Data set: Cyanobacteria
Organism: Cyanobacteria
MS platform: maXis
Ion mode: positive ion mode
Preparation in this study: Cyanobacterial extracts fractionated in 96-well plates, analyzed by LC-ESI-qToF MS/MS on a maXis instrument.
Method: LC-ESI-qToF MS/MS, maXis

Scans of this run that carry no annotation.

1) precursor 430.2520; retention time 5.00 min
136.0584 : 5
140.0428 : 5
223.1355 : 4
272.0988 : 5
295.1809 : 5
311.1682 : 5
325.2650 : 5
340.2319 : 4
352.2358 : 8
363.8618 : 5
369.9880 : 5
387.4462 : 5
402.2195 : 7
430.2563 : 100

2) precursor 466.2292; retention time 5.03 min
253.9147 : 7
270.2437 : 7
272.9797 : 7
281.1218 : 7
327.1381 : 8
390.2094 : 6
406.1652 : 7
406.2154 : 11
427.0345 : 6
428.2724 : 12
454.0704 : 8
463.2406 : 20
464.2428 : 51
466.2343 : 100

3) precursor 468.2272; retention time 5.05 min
98.0618 : 7
163.9290 : 5
181.0841 : 5
190.0489 : 5
211.1192 : 5
268.8782 : 8
286.1761 : 5
352.2048 : 13
354.8567 : 6
406.2111 : 8
412.2220 : 10
465.2403 : 9
466.2359 : 100
468.2331 : 40

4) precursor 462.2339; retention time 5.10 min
235.1061 : 1
420.2712 : 1
455.1606 : 1
460.2271 : 1
462.2394 : 100

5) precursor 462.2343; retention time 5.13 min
187.9803 : 1
382.9388 : 1
459.2542 : 1
462.2393 : 100

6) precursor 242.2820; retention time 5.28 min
107.9675 : 4
113.0649 : 5
131.0811 : 4
141.1376 : 4
162.9735 : 11
168.0544 : 4
180.9848 : 4
189.0923 : 4
207.9845 : 5
217.1618 : 5
223.0938 : 4
223.1621 : 4
230.0313 : 4
242.2844 : 100

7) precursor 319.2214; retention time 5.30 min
80.0084 : 35
122.0660 : 26
179.1049 : 29
191.0817 : 31
214.8920 : 27
214.9241 : 34
242.2844 : 100
243.1348 : 34
243.3034 : 28
257.1369 : 30
299.2038 : 30
301.2136 : 84
317.1151 : 39
317.2163 : 37

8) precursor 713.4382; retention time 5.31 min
226.9509 : 8
234.1883 : 8
245.9794 : 8
258.9176 : 10
300.0320 : 9
405.2266 : 9
482.0184 : 11
599.3060 : 9
600.2662 : 8
646.0896 : 9
651.7880 : 9
690.2008 : 11
709.3319 : 9
713.4435 : 100

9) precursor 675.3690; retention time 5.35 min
265.9622 : 5
334.2856 : 6
390.2248 : 5
397.2500 : 5
422.1010 : 5
476.2901 : 5
500.9323 : 5
507.2197 : 5
617.3945 : 5
633.7288 : 6
655.2889 : 5
671.4216 : 5
672.4354 : 12
675.3766 : 100

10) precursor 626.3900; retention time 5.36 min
170.7900 : 23
199.0954 : 21
209.1142 : 22
232.0917 : 21
346.2160 : 18
359.3999 : 23
369.1999 : 23
373.2299 : 18
516.2682 : 18
520.3641 : 18
545.1680 : 23
604.1102 : 19
624.2961 : 25
626.3951 : 100

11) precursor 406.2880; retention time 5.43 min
125.0170 : 7
195.0251 : 8
196.0492 : 9
235.1520 : 8
280.8782 : 10
292.1357 : 7
295.2017 : 7
309.9164 : 9
310.9157 : 8
336.2646 : 9
358.2277 : 8
366.1511 : 8
404.2549 : 9
406.2918 : 100

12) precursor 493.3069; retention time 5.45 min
115.0395 : 9
117.0289 : 9
139.0718 : 8
223.8616 : 9
251.1251 : 9
287.9935 : 8
288.9231 : 9
303.1947 : 8
330.1938 : 9
381.9697 : 10
416.9038 : 11
424.1847 : 8
434.1786 : 9
493.3117 : 100

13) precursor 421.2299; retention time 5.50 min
98.0479 : 7
148.0994 : 7
153.0469 : 6
182.1219 : 7
192.1120 : 6
196.9333 : 6
215.9934 : 6
227.1189 : 6
293.9035 : 6
307.0847 : 7
341.1907 : 6
390.2561 : 8
399.1800 : 7
421.2339 : 100

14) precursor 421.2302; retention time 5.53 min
147.9976 : 5
183.1008 : 6
201.1843 : 6
226.9528 : 6
245.1342 : 5
263.1619 : 6
278.2159 : 6
288.9266 : 13
346.2861 : 7
348.1477 : 6
351.1882 : 5
378.2678 : 5
385.4077 : 5
421.2337 : 100

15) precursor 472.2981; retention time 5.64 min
140.0736 : 1
141.0599 : 1
173.0583 : 2
194.1146 : 1
264.2256 : 1
271.1972 : 1
277.1783 : 1
369.3532 : 1
405.2611 : 1
433.0477 : 1
451.1744 : 1
469.3882 : 1
470.2851 : 18
472.3042 : 100

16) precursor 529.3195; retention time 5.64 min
256.9619 : 2
315.2047 : 2
348.2548 : 3
381.0488 : 2
388.2836 : 7
389.2870 : 5
400.2494 : 3
431.6738 : 3
432.2731 : 74
432.3977 : 2
433.2769 : 15
434.2809 : 4
443.1322 : 3
529.3241 : 100

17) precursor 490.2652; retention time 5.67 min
243.9521 : 7
288.9181 : 12
383.1510 : 9
396.4496 : 7
401.1642 : 8
412.2524 : 6
413.2066 : 6
421.1697 : 6
442.1892 : 8
445.1959 : 7
454.3131 : 6
488.2362 : 13
488.2770 : 19
490.2696 : 100

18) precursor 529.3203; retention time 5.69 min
348.2494 : 1
388.2791 : 2
432.2728 : 34
433.2760 : 9
434.2798 : 2
529.3264 : 100

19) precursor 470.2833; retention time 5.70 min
121.0677 : 9
123.0443 : 8
133.9832 : 11
162.0945 : 12
209.1373 : 10
213.0698 : 10
217.0536 : 12
228.7416 : 11
354.9692 : 9
379.0156 : 11
388.3911 : 9
405.2530 : 11
467.1081 : 9
470.2891 : 100

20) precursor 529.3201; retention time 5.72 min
348.2512 : 1
388.2791 : 1
432.2729 : 25
433.2764 : 7
434.2798 : 2
526.3088 : 1
527.3248 : 1
529.3268 : 100

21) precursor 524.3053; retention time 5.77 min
311.1887 : 5
365.1568 : 7
412.4006 : 4
414.3145 : 4
421.3276 : 4
430.9037 : 5
432.2709 : 8
450.2710 : 20
451.2766 : 9
452.2748 : 14
496.9259 : 4
497.4895 : 5
522.2898 : 15
524.3105 : 100

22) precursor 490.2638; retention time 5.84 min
184.0743 : 1
211.1538 : 1
249.8871 : 1
265.1822 : 1
288.9235 : 2
365.1398 : 1
401.1625 : 2
409.3556 : 1
413.2654 : 2
424.1844 : 2
442.1972 : 3
488.2342 : 1
488.2975 : 3
490.2693 : 100

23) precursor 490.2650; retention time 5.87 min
165.1004 : 1
288.9146 : 2
294.2342 : 1
334.1832 : 2
336.8772 : 1
354.2453 : 1
354.8748 : 1
401.1642 : 2
446.5394 : 1
480.5510 : 1
484.3452 : 1
488.2922 : 3
488.3656 : 1
490.2702 : 100

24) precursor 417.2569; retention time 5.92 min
213.9829 : 6
225.1169 : 7
267.8642 : 6
281.9898 : 6
300.9178 : 11
320.1206 : 6
356.3991 : 6
367.2214 : 6
373.1722 : 6
396.1243 : 6
407.8190 : 6
415.2498 : 10
415.3033 : 11
417.2607 : 100

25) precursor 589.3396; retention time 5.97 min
135.0066 : 1
225.0663 : 1
348.2526 : 1
377.2123 : 1
388.2825 : 3
389.2814 : 1
400.2446 : 1
432.2716 : 29
433.2755 : 9
433.8347 : 1
434.2826 : 1
523.7950 : 1
529.3289 : 1
589.3463 : 100

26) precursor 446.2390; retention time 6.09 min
105.0686 : 1
162.0945 : 1
210.1545 : 1
273.1538 : 1
305.1385 : 1
312.9120 : 1
321.7537 : 1
347.1425 : 1
351.7220 : 1
410.2654 : 2
416.9283 : 1
444.2244 : 1
444.2789 : 1
446.2446 : 100

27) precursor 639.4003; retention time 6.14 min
149.0913 : 6
154.0873 : 6
218.9218 : 6
227.1244 : 6
265.9518 : 6
311.1674 : 6
328.1889 : 9
373.9136 : 8
397.1855 : 6
511.0437 : 7
593.3903 : 6
605.3077 : 7
618.8525 : 6
639.4038 : 100

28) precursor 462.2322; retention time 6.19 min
163.1122 : 8
361.1943 : 8
375.8760 : 8
382.2966 : 7
386.1235 : 7
391.3107 : 8
401.3064 : 9
417.0340 : 10
417.1216 : 8
421.3287 : 8
434.2119 : 7
451.7322 : 10
460.2607 : 12
462.2355 : 100

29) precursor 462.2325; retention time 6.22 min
111.0804 : 8
134.9580 : 9
144.1137 : 8
207.0273 : 7
269.1328 : 9
278.2079 : 12
347.1906 : 8
365.1494 : 7
373.8223 : 7
383.2038 : 7
392.2127 : 9
396.9249 : 8
414.9597 : 10
462.2381 : 100

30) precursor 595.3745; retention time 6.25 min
96.0541 : 4
182.1006 : 5
235.0880 : 4
304.9058 : 4
415.2925 : 4
433.2796 : 7
435.2800 : 8
497.8861 : 4
509.2748 : 5
533.4938 : 5
553.1809 : 4
591.3337 : 4
592.3462 : 7
595.3820 : 100

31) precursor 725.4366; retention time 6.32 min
95.0889 : 8
135.0596 : 8
226.9539 : 13
234.1091 : 23
373.2334 : 8
401.2461 : 9
486.7795 : 9
515.3092 : 13
521.8719 : 9
550.8326 : 9
561.8120 : 8
612.3604 : 61
613.3515 : 19
725.4417 : 100

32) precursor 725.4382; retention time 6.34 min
188.9503 : 3
234.1163 : 5
235.1153 : 3
262.9234 : 3
381.9776 : 3
384.2314 : 4
432.2644 : 3
515.3083 : 3
607.2990 : 3
612.3616 : 34
613.3649 : 13
614.3623 : 6
625.3752 : 4
725.4443 : 100

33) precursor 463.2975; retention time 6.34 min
127.0322 : 4
134.0970 : 4
150.0531 : 4
156.0704 : 4
178.0917 : 4
199.0955 : 4
211.2060 : 4
215.0878 : 4
251.1599 : 4
259.1260 : 4
337.1624 : 4
377.1879 : 6
419.1818 : 4
463.3027 : 100

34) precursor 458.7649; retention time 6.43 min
98.0403 : 92
121.0657 : 69
177.1133 : 65
201.0748 : 80
238.8903 : 70
371.1381 : 72
379.0744 : 58
397.1913 : 74
398.0644 : 70
431.8396 : 69
441.3239 : 100
455.2804 : 55
456.2938 : 96
458.7606 : 65

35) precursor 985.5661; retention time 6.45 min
288.9261 : 3
338.9736 : 3
433.0177 : 3
466.2964 : 3
503.2773 : 3
503.6033 : 3
504.2847 : 100
505.2879 : 25
506.2803 : 28
507.2832 : 8
676.3835 : 3
797.8257 : 3
909.1543 : 3
910.7332 : 3

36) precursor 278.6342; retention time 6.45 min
131.0856 : 92
141.0477 : 100
149.0197 : 85
183.1007 : 71
193.1615 : 100
195.9151 : 100
199.0474 : 80
202.0461 : 76
232.9989 : 90
246.0074 : 71
260.7299 : 81
261.1350 : 86
265.2256 : 75
270.1368 : 86

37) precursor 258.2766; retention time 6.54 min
72.0260 : 40
113.0610 : 52
153.1311 : 53
178.9908 : 43
184.0098 : 58
185.0425 : 49
190.1760 : 51
191.8366 : 44
202.1259 : 59
225.0934 : 48
227.1281 : 100
232.9570 : 42
240.1376 : 82
256.2744 : 82

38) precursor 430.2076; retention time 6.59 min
158.9706 : 5
214.9393 : 5
220.1790 : 5
224.0734 : 5
226.9561 : 12
260.1077 : 5
352.9292 : 5
365.1811 : 5
393.2328 : 6
394.2327 : 9
400.2883 : 12
427.2513 : 7
428.2336 : 5
430.2135 : 100

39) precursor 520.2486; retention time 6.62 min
159.1211 : 8
205.2074 : 8
214.8020 : 11
221.1515 : 8
226.9556 : 8
261.0971 : 9
356.4146 : 8
381.0101 : 8
404.2415 : 11
423.2472 : 8
443.1449 : 11
517.3707 : 100
517.7802 : 8
518.3730 : 51

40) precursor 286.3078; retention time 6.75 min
141.0551 : 8
167.0860 : 8
175.0085 : 7
190.1286 : 7
220.9768 : 7
264.1167 : 8
266.2611 : 7
268.2588 : 7
268.3011 : 11
271.2496 : 9
284.2942 : 15
286.3107 : 100

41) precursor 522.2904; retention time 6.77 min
317.9525 : 6
364.2875 : 6
414.2911 : 12
415.2976 : 11
418.8243 : 7
432.3231 : 6
442.2932 : 15
443.2937 : 19
450.2718 : 9
486.3216 : 19
520.2560 : 14
520.3270 : 6
520.3644 : 8
522.2957 : 100

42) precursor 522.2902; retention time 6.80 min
107.0876 : 2
272.7496 : 2
359.8719 : 2
388.8935 : 2
408.2093 : 2
415.2984 : 2
442.2931 : 7
450.2719 : 2
486.3165 : 5
487.3219 : 2
506.1577 : 2
520.2583 : 11
520.3303 : 2
522.2961 : 100

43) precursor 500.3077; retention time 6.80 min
135.0529 : 33
174.0279 : 49
213.0683 : 48
244.1074 : 82
329.1389 : 36
362.9251 : 72
450.2731 : 100
451.2805 : 37
452.2686 : 44
468.2878 : 44
469.2942 : 31
482.3037 : 65
483.3061 : 52
498.3347 : 41

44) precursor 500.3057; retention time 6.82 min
127.1017 : 38
177.0896 : 36
213.0666 : 40
226.9515 : 100
319.1173 : 35
332.0987 : 35
353.8526 : 37
362.9324 : 44
404.0499 : 39
415.1989 : 34
415.3043 : 38
430.9252 : 36
450.2688 : 78
451.2725 : 52

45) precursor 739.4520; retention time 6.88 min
234.1051 : 13
255.1404 : 10
276.1224 : 10
570.3172 : 10
572.4771 : 10
612.3527 : 16
613.3644 : 10
619.2065 : 10
622.3949 : 10
626.3778 : 13
627.3885 : 17
634.8894 : 13
640.4023 : 10
739.4613 : 100

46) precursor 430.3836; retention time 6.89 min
123.1085 : 32
167.1118 : 34
173.0108 : 28
238.1862 : 29
262.1368 : 27
293.1378 : 51
299.1301 : 28
311.2955 : 76
312.2911 : 86
313.2997 : 29
377.3518 : 31
382.2153 : 28
418.4540 : 31
430.3869 : 100

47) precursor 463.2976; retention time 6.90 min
183.2116 : 4
188.1034 : 4
190.0930 : 4
219.0955 : 8
251.1223 : 4
295.2259 : 5
333.1518 : 4
349.1800 : 7
350.1702 : 4
356.1179 : 4
396.8897 : 4
447.3191 : 4
461.3237 : 4
463.3044 : 100

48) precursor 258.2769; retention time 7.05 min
98.0577 : 5
103.0585 : 5
125.9709 : 7
135.0526 : 5
142.0149 : 6
168.9326 : 6
195.1692 : 5
205.0758 : 6
214.9192 : 6
215.1779 : 6
217.1588 : 5
218.0983 : 6
234.1485 : 6
258.2790 : 100

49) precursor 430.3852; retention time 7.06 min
166.0480 : 19
184.8525 : 22
226.9495 : 66
250.1701 : 19
311.2895 : 41
312.2929 : 18
329.6872 : 24
333.8850 : 18
354.1779 : 18
371.1445 : 19
392.6812 : 20
393.6678 : 22
400.2180 : 24
430.3884 : 100

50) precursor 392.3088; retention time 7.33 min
164.1065 : 30
177.1250 : 25
178.1194 : 37
221.1759 : 100
222.1815 : 50
235.1864 : 29
238.1781 : 28
249.2029 : 28
250.1768 : 38
276.1945 : 27
374.3031 : 72
376.3047 : 28
389.2646 : 21
390.2928 : 21

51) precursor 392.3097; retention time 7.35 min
150.0887 : 8
178.1190 : 5
192.1337 : 7
220.1688 : 6
221.1762 : 34
222.1803 : 11
236.1597 : 8
238.1767 : 6
250.1784 : 20
251.1848 : 5
276.1949 : 6
290.2050 : 6
374.3032 : 21
392.3147 : 100

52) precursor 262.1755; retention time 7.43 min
103.1073 : 7
128.1492 : 8
135.0543 : 11
147.9301 : 7
173.1337 : 10
180.9610 : 8
198.9580 : 10
203.0237 : 8
217.1300 : 10
223.1120 : 10
231.9373 : 10
237.0266 : 9
260.2802 : 13
262.1785 : 100

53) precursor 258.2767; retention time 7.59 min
75.0690 : 5
122.0574 : 7
135.1223 : 6
156.1750 : 6
158.9654 : 6
161.1989 : 5
188.0269 : 5
215.2018 : 6
231.0623 : 7
239.1640 : 5
247.1361 : 7
256.2635 : 70
256.3211 : 6
258.2800 : 100

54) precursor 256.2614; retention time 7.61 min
109.0284 : 3
113.0590 : 3
119.0379 : 3
145.9425 : 3
166.1718 : 4
171.0273 : 3
178.9867 : 3
188.9864 : 3
189.1642 : 3
197.0792 : 3
226.0621 : 3
232.9299 : 3
254.1265 : 3
256.2652 : 100

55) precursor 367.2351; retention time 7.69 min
156.1425 : 6
170.8056 : 8
172.1209 : 15
198.1810 : 7
232.0250 : 8
287.3252 : 7
287.7471 : 7
325.2110 : 11
327.1947 : 9
343.2362 : 8
350.2726 : 10
365.1918 : 15
365.2641 : 9
367.2385 : 100

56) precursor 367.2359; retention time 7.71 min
168.1965 : 6
194.7666 : 7
201.9984 : 6
220.9382 : 10
228.1971 : 6
267.8708 : 8
310.1231 : 6
325.2112 : 8
326.1981 : 7
346.1125 : 7
365.1365 : 10
365.1957 : 8
365.3144 : 6
367.2397 : 100

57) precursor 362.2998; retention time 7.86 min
185.0556 : 5
204.0739 : 7
215.1488 : 6
226.9480 : 7
249.0258 : 5
252.0467 : 5
279.9613 : 6
289.1461 : 6
305.2459 : 5
306.1437 : 6
306.2586 : 6
321.2288 : 6
328.3986 : 5
362.3027 : 100

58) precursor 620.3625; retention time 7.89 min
149.1013 : 5
226.9531 : 11
251.1675 : 6
288.1983 : 8
289.1958 : 7
336.2167 : 4
392.1932 : 5
448.2351 : 8
448.7167 : 5
516.3667 : 11
516.8015 : 6
617.3716 : 5
618.4618 : 4
620.3643 : 100

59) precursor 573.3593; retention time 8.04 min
147.0815 : 13
206.0576 : 8
226.9630 : 10
242.1708 : 8
245.1562 : 9
280.1047 : 8
371.8892 : 9
416.2863 : 7
437.8646 : 10
444.3853 : 8
508.3087 : 8
549.0922 : 9
570.8356 : 8
573.3657 : 100

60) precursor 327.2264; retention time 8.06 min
185.8581 : 6
192.9462 : 6
219.2082 : 6
242.1338 : 5
242.1926 : 6
243.2375 : 5
267.1548 : 6
269.1035 : 6
271.1671 : 6
286.2805 : 7
293.9242 : 6
324.3148 : 6
325.2752 : 10
327.2293 : 100

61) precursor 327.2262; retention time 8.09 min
139.0721 : 59
163.8962 : 68
189.0491 : 59
213.0528 : 64
213.9280 : 66
246.0862 : 59
249.1898 : 61
271.1849 : 79
286.3116 : 87
286.8908 : 59
288.1630 : 59
325.1575 : 99
325.2263 : 61
325.2707 : 100

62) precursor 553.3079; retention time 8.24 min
190.0927 : 9
220.0887 : 9
349.1401 : 10
351.1809 : 9
416.0147 : 9
416.2376 : 9
460.8464 : 10
486.8691 : 9
495.3572 : 16
498.9253 : 9
525.3590 : 15
527.3723 : 12
543.8119 : 9
553.3121 : 100

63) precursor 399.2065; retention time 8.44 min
141.0526 : 2
156.1381 : 3
163.1501 : 3
171.0657 : 3
235.1364 : 3
241.1713 : 3
276.9029 : 3
285.1096 : 3
323.1364 : 3
325.7245 : 3
341.1391 : 3
364.3526 : 4
397.3212 : 3
399.2096 : 100

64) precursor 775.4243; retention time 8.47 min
156.9516 : 8
226.9478 : 8
231.1949 : 6
243.0761 : 6
281.0612 : 5
304.9052 : 5
350.1631 : 6
399.2097 : 100
400.2105 : 33
401.2075 : 13
421.8961 : 6
453.4675 : 6
566.8943 : 5
773.3719 : 7

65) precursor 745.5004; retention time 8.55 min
123.0444 : 13
158.9628 : 10
226.9479 : 16
275.1541 : 11
282.9064 : 11
288.9165 : 16
331.3377 : 13
356.1890 : 10
394.8422 : 11
460.9920 : 14
463.2433 : 12
703.8152 : 10
743.4699 : 22
745.5094 : 100

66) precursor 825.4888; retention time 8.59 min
158.9642 : 10
226.9483 : 17
357.1606 : 11
511.3258 : 24
512.3364 : 10
583.3367 : 19
653.3836 : 12
690.8409 : 10
765.4377 : 11
790.4730 : 11
791.4895 : 17
792.5033 : 10
823.4708 : 18
825.4984 : 100

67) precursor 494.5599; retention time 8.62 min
147.1199 : 6
166.0941 : 6
174.9923 : 7
226.9569 : 12
288.9200 : 16
306.1574 : 6
328.9396 : 6
373.2120 : 6
396.2069 : 6
424.9053 : 7
437.2479 : 6
490.8140 : 7
492.3407 : 6
494.5646 : 100

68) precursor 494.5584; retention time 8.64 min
226.9513 : 14
233.1418 : 5
270.3078 : 5
283.1734 : 9
288.9207 : 17
362.9241 : 5
377.3820 : 5
408.8724 : 5
473.3106 : 5
474.3199 : 6
485.8579 : 6
491.2894 : 6
492.5458 : 8
494.5645 : 100

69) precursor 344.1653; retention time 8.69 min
108.0327 : 8
131.0719 : 9
161.1454 : 7
184.9986 : 8
230.9375 : 8
243.0716 : 11
260.0751 : 89
261.0758 : 20
262.0672 : 17
278.9164 : 11
301.2077 : 25
321.3247 : 7
336.6945 : 8
344.1684 : 100

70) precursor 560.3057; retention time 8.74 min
189.8183 : 12
207.0156 : 9
244.9037 : 8
260.2033 : 15
288.8721 : 9
306.2037 : 100
307.2099 : 33
334.8897 : 8
348.1172 : 11
394.2301 : 8
426.2573 : 9
465.2271 : 8
540.2901 : 10
560.3120 : 13

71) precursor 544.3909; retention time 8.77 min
148.0026 : 4
200.9503 : 4
234.1454 : 17
235.1507 : 11
258.0604 : 4
304.0775 : 7
332.1430 : 4
393.2185 : 4
447.2185 : 4
467.3721 : 4
484.3764 : 9
508.0129 : 5
541.8369 : 4
544.3975 : 100

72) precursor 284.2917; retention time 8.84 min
102.0891 : 1
103.9738 : 1
111.0782 : 2
133.1238 : 1
135.0434 : 1
137.1003 : 1
153.1355 : 1
204.1024 : 1
215.2014 : 2
251.2070 : 2
268.2976 : 2
282.1668 : 1
282.2844 : 2
284.2955 : 100

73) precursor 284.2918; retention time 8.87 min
68.0735 : 3
85.9981 : 2
153.1577 : 2
166.0635 : 2
171.0970 : 2
173.0995 : 2
180.1051 : 2
191.1478 : 3
227.1789 : 3
238.9512 : 2
271.1247 : 2
280.1779 : 2
282.2817 : 3
284.2959 : 100

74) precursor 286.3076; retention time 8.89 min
169.0076 : 3
174.0011 : 2
186.1889 : 2
204.8705 : 2
204.8905 : 3
219.0957 : 2
220.9359 : 6
222.1046 : 3
247.0791 : 3
265.0084 : 2
266.3026 : 2
268.3004 : 2
284.2944 : 39
286.3106 : 100

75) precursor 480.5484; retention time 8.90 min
113.9617 : 31
222.1493 : 40
226.9477 : 45
234.1506 : 95
245.1371 : 35
273.1401 : 33
288.9158 : 58
299.2014 : 44
306.1573 : 53
343.2224 : 38
410.1688 : 34
424.1471 : 34
443.2651 : 34
480.5441 : 100

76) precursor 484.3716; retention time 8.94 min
234.1484 : 11
239.1449 : 3
270.2600 : 3
285.0322 : 3
330.7397 : 3
356.9099 : 4
365.0431 : 3
371.1588 : 4
418.8765 : 5
430.3053 : 3
481.3044 : 5
481.5459 : 4
482.2927 : 5
484.3776 : 100

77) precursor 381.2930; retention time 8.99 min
95.9018 : 6
109.0984 : 9
110.1049 : 5
226.9532 : 5
239.2287 : 5
247.1292 : 5
322.6640 : 5
323.8198 : 5
330.7504 : 7
350.6809 : 5
367.3737 : 5
379.1738 : 5
379.3205 : 7
381.2975 : 100

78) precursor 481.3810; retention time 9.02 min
140.1441 : 3
151.1545 : 3
214.1553 : 5
258.9849 : 4
288.9196 : 5
311.0873 : 4
311.1927 : 4
371.1525 : 3
384.2522 : 3
413.2585 : 6
441.3069 : 3
443.7057 : 4
479.3289 : 4
481.3867 : 100

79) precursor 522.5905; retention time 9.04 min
99.0814 : 5
216.9248 : 5
230.0983 : 5
237.1100 : 8
241.1100 : 6
320.8608 : 5
368.7034 : 5
423.3413 : 5
457.3163 : 5
464.2756 : 5
466.7876 : 5
505.3747 : 8
520.2103 : 5
522.5959 : 100

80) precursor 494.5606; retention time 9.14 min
89.9934 : 3
158.9643 : 4
184.8994 : 3
188.1064 : 3
226.9533 : 11
242.2800 : 5
263.1177 : 3
270.3138 : 5
288.9268 : 4
294.9426 : 4
362.9293 : 3
413.2195 : 3
492.5443 : 3
494.5653 : 100

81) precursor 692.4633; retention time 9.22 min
210.0768 : 8
226.9557 : 14
249.1455 : 8
288.9307 : 10
300.1841 : 8
311.2984 : 7
331.2581 : 8
362.9176 : 8
367.2869 : 9
380.2722 : 7
382.2968 : 9
424.9044 : 8
519.3662 : 8
692.4731 : 100

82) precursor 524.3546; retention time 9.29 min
139.1471 : 3
144.0706 : 4
203.9122 : 3
221.1277 : 4
234.1978 : 4
261.0648 : 3
322.8712 : 3
490.8107 : 4
499.3037 : 4
513.3696 : 3
521.7047 : 5
522.3494 : 3
522.5970 : 100
524.3606 : 100

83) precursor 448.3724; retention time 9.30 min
89.8969 : 8
122.0662 : 8
151.0947 : 13
208.1326 : 12
276.2365 : 9
277.2357 : 12
306.2447 : 11
309.2155 : 9
331.0408 : 9
346.2676 : 8
430.3664 : 18
431.3691 : 15
432.3770 : 8
448.3769 : 100

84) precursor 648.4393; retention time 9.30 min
175.9523 : 8
201.9334 : 11
220.9591 : 10
240.0634 : 8
255.2134 : 8
271.1382 : 9
356.2004 : 10
388.8425 : 9
467.5703 : 11
473.1901 : 11
530.2351 : 8
646.4752 : 8
646.5106 : 14
648.4431 : 100

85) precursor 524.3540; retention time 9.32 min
198.0579 : 5
214.1549 : 11
218.2017 : 5
232.1283 : 5
288.9166 : 5
306.8988 : 9
320.8607 : 9
340.7795 : 5
372.8228 : 6
397.1750 : 5
401.2190 : 5
466.3583 : 7
482.3382 : 5
522.5980 : 100

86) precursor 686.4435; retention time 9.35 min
173.0705 : 10
226.9531 : 16
336.9232 : 10
430.9400 : 12
494.3698 : 11
550.8511 : 10
603.9529 : 9
620.2404 : 12
628.8895 : 11
653.9285 : 10
655.4511 : 12
675.6642 : 10
683.9736 : 10
686.4496 : 100

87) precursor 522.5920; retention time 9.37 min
197.1259 : 6
208.9299 : 5
223.0521 : 6
243.2837 : 6
252.8814 : 8
270.2372 : 7
270.3051 : 7
284.3035 : 7
313.2814 : 8
442.8549 : 5
457.2898 : 7
501.3906 : 6
505.2169 : 5
522.5948 : 100

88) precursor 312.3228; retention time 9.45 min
135.0505 : 3
150.0384 : 3
150.1433 : 4
152.9583 : 4
158.9612 : 3
175.9522 : 4
226.9541 : 3
239.2529 : 4
242.8495 : 4
271.2034 : 4
275.2728 : 3
310.3062 : 11
312.3268 : 100

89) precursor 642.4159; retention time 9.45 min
236.1233 : 8
270.9839 : 10
301.1743 : 8
359.2339 : 8
359.2829 : 8
424.8900 : 8
431.1608 : 7
442.8650 : 8
574.3921 : 9
639.3891 : 12
639.9263 : 13
639.9448 : 8
640.4418 : 17
642.4220 : 100

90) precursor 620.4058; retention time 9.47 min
144.0752 : 9
188.1031 : 8
207.0988 : 7
288.9264 : 11
333.0568 : 7
362.9226 : 7
404.9143 : 9
538.8250 : 7
583.8700 : 9
617.4177 : 8
617.4608 : 11
618.4306 : 11
618.4657 : 17
620.4122 : 100

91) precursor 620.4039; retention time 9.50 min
133.0824 : 5
226.9518 : 8
264.2251 : 5
421.0014 : 5
453.1667 : 7
562.4017 : 5
582.5095 : 6
587.4652 : 5
590.4625 : 5
617.4266 : 12
617.9276 : 6
618.3553 : 5
618.4286 : 10
620.4114 : 100
